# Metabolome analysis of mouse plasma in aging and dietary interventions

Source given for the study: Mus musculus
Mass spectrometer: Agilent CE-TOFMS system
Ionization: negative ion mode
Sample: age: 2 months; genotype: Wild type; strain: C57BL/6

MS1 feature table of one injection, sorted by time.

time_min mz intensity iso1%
0.10 91.004 6.6e3 -
0.10 61.326 2.2e3 -
0.14 194.988 1.6e3 -
0.15 59.982 1.2e4 -
0.16 118.831 1.7e3 -
0.16 61.646 1.6e3 -
0.17 120.612 3.9e3 -
0.17 117.983 1.7e3 -
0.18 62.089 1.6e3 -
0.19 119.968 7.3e3 -
0.19 682.029 1.6e3 -
0.21 121.842 1.5e3 -
0.22 92.129 6.9e3 -
0.24 120.344 5.7e3 -
0.25 60.166 7.4e3 -
0.25 92.402 2.0e3 -
0.26 61.709 1.6e3 -
0.27 77.996 3.0e3 -
0.27 60.867 2.8e3 -
0.27 77.024 1.6e3 -
0.28 118.122 2.2e3 -
0.29 61.235 2.3e3 -
0.29 118.267 2.2e3 -
0.31 60.184 7.0e3 -
0.31 118.217 2.3e3 -
0.32 120.702 3.5e3 -
0.32 118.927 2.1e3 -
0.32 61.764 1.5e3 -
0.33 60.446 4.6e3 -
0.34 60.129 1.0e4 -
0.34 60.319 5.6e3 -
0.35 59.978 1.3e4 -
0.37 118.527 2.0e3 -
0.38 61.609 1.7e3 -
0.39 61.094 3.4e3 -
0.39 92.291 2.5e3 -
0.39 77.022 1.5e3 -
0.41 120.497 4.7e3 -
0.41 77.996 3.0e3 -
0.41 120.919 2.8e3 -
0.41 62.062 1.6e3 -
0.42 59.840 1.1e4 -
0.42 60.654 3.5e3 -
0.43 59.982 1.3e4 -
0.44 120.804 3.2e3 -
0.44 61.719 1.6e3 -
0.45 118.932 2.1e3 -
0.46 120.830 3.0e3 -
0.46 682.023 1.9e3 -
0.46 92.470 1.5e3 -
0.47 60.382 5.3e3 -
0.47 61.782 1.7e3 -
0.47 61.755 1.6e3 -
0.49 61.162 2.7e3 -
0.51 118.602 2.1e3 -
0.52 120.172 8.4e3 -
0.53 92.162 6.1e3 -
0.53 58.941 4.9e3 -
0.53 58.603 3.8e3 -
0.53 106.025 2.3e3 -
0.53 121.598 2.1e3 -
0.54 120.855 3.1e3 -
0.55 92.262 2.8e3 -
0.56 60.708 3.4e3 -
0.57 60.527 3.9e3 -
0.58 122.047 2.9e3 -
0.61 120.817 3.1e3 -
0.62 92.497 1.6e3 -
0.63 60.116 9.6e3 -
0.66 123.993 2.9e3 -
0.66 61.144 2.7e3 -
0.67 60.491 4.3e3 -
0.67 121.329 2.3e3 -
0.67 118.927 2.1e3 -
0.68 92.129 7.2e3 -
0.68 58.971 4.5e3 -
0.68 60.563 4.0e3 -
0.68 121.367 2.1e3 -
0.68 61.463 1.9e3 -
0.70 60.808 3.1e3 -
0.70 118.400 2.1e3 -
0.73 60.206 6.5e3 -
0.74 60.233 6.2e3 -
0.74 121.496 2.0e3 -
0.75 119.930 7.8e3 -
0.76 118.507 2.0e3 -
0.77 92.464 1.6e3 -
0.77 144.990 1.6e3 -
0.78 121.182 2.6e3 -
0.78 134.044 2.0e3 -
0.80 120.172 8.0e3 -
0.80 120.715 3.6e3 -
0.81 58.838 4.3e3 -
0.82 92.515 1.4e3 -
0.84 119.650 1.4e4 -
0.84 59.823 1.0e4 -
0.84 60.808 3.2e3 -
0.84 121.188 2.6e3 -
0.84 118.362 2.3e3 -
0.84 61.737 1.6e3 -
0.85 59.982 1.3e4 -
0.85 92.493 1.7e3 -
0.86 118.400 2.1e3 -
0.87 120.581 4.1e3 -
0.88 94.018 3.5e3 -
0.88 61.755 1.5e3 -
0.90 92.196 3.5e3 -
0.91 118.666 2.0e3 -
0.91 121.534 2.0e3 -
0.91 61.591 1.8e3 -
0.92 122.047 2.7e3 -
0.92 61.308 2.2e3 -
0.92 118.698 1.9e3 -
0.93 59.778 1.1e4 -
0.93 77.021 1.5e3 -
0.94 92.144 7.5e3 -
0.94 58.900 4.3e3 -
0.96 61.089 3.4e3 -
0.96 121.380 2.2e3 -
0.96 118.078 2.1e3 -
0.96 194.988 1.5e3 -
0.97 61.490 1.9e3 -
1.01 120.996 2.6e3 -
1.02 682.025 2.0e3 -
1.03 123.988 2.8e3 -
1.03 61.335 2.2e3 -
1.03 121.586 1.8e3 -
1.04 60.184 6.9e3 -
1.04 120.280 6.1e3 -
1.04 121.227 2.5e3 -
1.05 60.147 7.7e3 -
1.07 61.162 2.6e3 -
1.08 59.982 1.3e4 -
1.08 119.873 8.9e3 -
1.10 120.766 3.2e3 -
1.10 61.646 1.7e3 -
1.10 77.023 1.4e3 -
1.11 59.922 8.2e3 -
1.11 118.970 1.9e3 -
1.12 121.188 2.8e3 -
1.13 61.135 2.8e3 -
1.13 118.539 2.1e3 -
1.14 77.998 3.4e3 -
1.14 134.045 2.3e3 -
1.15 92.129 7.4e3 -
1.15 58.900 4.3e3 -
1.15 118.273 2.3e3 -
1.15 61.728 1.6e3 -
1.17 121.509 1.9e3 -
1.20 120.548 3.9e3 -
1.20 121.965 1.4e3 -
1.21 120.638 3.6e3 -
1.21 118.444 2.0e3 -
1.21 118.958 1.8e3 -
1.22 60.337 5.1e3 -
1.22 77.996 3.1e3 -
1.22 60.813 3.0e3 -
1.23 60.202 6.5e3 -
1.24 58.677 4.3e3 -
1.24 61.372 2.1e3 -
1.24 61.810 1.5e3 -
1.25 92.403 2.2e3 -
1.25 61.883 1.4e3 -
1.31 144.990 1.4e3 -
1.32 118.053 2.2e3 -
1.32 61.655 1.8e3 -
1.32 61.591 1.8e3 -
1.33 60.292 5.8e3 -
1.33 92.224 3.0e3 -
1.33 92.458 1.7e3 -
1.33 61.719 1.6e3 -
1.34 61.860 1.4e3 -
1.35 92.336 2.3e3 -
1.37 59.711 1.3e4 -
1.37 60.346 5.3e3 -
1.37 61.363 2.3e3 -
1.39 119.745 1.2e4 -
1.39 123.988 2.8e3 -
1.39 118.445 2.2e3 -
1.39 75.981 1.5e3 -
1.40 60.166 7.4e3 -
1.40 134.047 1.9e3 -
1.42 121.695 1.7e3 -
1.43 62.066 1.5e3 -
1.44 60.184 7.3e3 -
1.45 58.457 1.6e3 -
1.46 121.727 1.8e3 -
1.47 61.532 1.8e3 -
1.49 134.043 2.2e3 -
1.51 58.633 4.0e3 -
1.51 60.890 2.8e3 -
1.52 123.993 2.4e3 -
1.52 194.984 1.6e3 -
1.53 121.650 1.8e3 -
1.54 118.419 2.2e3 -
1.54 118.755 1.9e3 -
1.55 60.129 9.3e3 -
1.55 92.559 1.6e3 -
1.55 62.112 1.4e3 -
1.56 92.129 7.2e3 -
